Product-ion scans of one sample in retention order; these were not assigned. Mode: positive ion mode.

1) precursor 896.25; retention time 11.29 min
- > 50 %: 851.4477; 877.1279
- 10–50 %: 551.1818; 601.4615; 679.3889; 684.0263; 808.1533; 823.0500; 833.0346; 835.1749; 842.2499; 852.0200; 859.3231; 860.2149; 877.9772; 878.6080; 879.4863; 886.8987

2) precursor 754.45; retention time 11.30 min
- > 50 %: 736.1850; 737.1954
- 10–50 %: 710.0564; 718.2992
- ≤ 10 %: 690.9691; 692.1782; 710.5696; 719.0749

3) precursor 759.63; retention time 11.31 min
- > 50 %: 701.3647; 741.1855
- 10–50 %: 700.4810; 715.3416; 723.2484; 741.9169; 743.7546
- ≤ 10 %: 660.8433; 672.3412; 697.3777; 713.2792; 714.2755; 716.1644; 724.0554; 732.2899; 742.5124; 750.1407; 751.3011

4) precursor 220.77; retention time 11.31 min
- > 50 %: 201.9492; 203.0084
- 10–50 %: 175.0599; 176.0633; 177.0626; 178.0858; 179.0819; 191.9811; 192.9730
- ≤ 10 %: 161.0685; 161.9607; 164.0656; 164.9450; 174.1692; 187.9641; 203.8838

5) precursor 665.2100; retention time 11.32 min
- > 50 %: 647.1017
- 10–50 %: 621.1477; 629.0999; 629.9726; 646.2593; 648.0256
- ≤ 10 %: 541.0322; 575.1364; 602.3350; 603.2272; 604.2587; 618.6760; 620.3120; 628.1999; 633.1620; 648.7481; 655.4856; 656.4796

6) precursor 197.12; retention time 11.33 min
- > 50 %: 179.0361
- 10–50 %: 134.9680; 154.9813; 160.9769
- ≤ 10 %: 107.1061; 139.0956

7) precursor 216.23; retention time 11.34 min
- > 50 %: 198.1512
- 10–50 %: 199.1022
- ≤ 10 %: 184.1402; 188.0797

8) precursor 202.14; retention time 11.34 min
- > 50 %: 185.0251
- 10–50 %: 174.0420; 184.0430
- ≤ 10 %: 142.0313; 157.9777; 160.0716

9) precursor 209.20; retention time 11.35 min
- > 50 %: 127.1000; 191.0524
- 10–50 %: 162.9221; 167.0747; 180.9927; 192.0789
- ≤ 10 %: 100.0602; 135.0009; 149.0003; 150.0712; 150.9875; 153.0021; 179.9457

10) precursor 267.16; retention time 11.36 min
- > 50 %: 249.0659
- 10–50 %: 220.9521; 231.1650
- ≤ 10 %: 123.1281; 165.0588; 179.1138; 189.0811; 193.0728; 194.1090; 223.0998; 225.2184; 239.1541; 250.1255

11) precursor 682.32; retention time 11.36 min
- > 50 %: 664.1528
- 10–50 %: 638.1949; 665.3455
- ≤ 10 %: 620.1995; 636.5153; 646.0669; 646.8718; 650.2596; 651.1527; 663.1720

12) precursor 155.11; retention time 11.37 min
- > 50 %: 94.9732; 137.0209
- 10–50 %: 72.9706; 108.9711; 113.8832
- ≤ 10 %: 127.1496; 138.0594

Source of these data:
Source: Ircinia campana
Instrument: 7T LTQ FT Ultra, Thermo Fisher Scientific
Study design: Dissolved organic matter in reef seawater was profiled to test how sponge metabolism changes its composition. Seawater entering (inhalant) and exiting (exhalent) two Caribbean sponge species was compared with off reef seawater.
Material: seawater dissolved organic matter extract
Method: reverse phase LC, positive ESI, FT-ICR
Treatment: exhalent seawater
Setting: near-shore hard bottom reef
Dataset: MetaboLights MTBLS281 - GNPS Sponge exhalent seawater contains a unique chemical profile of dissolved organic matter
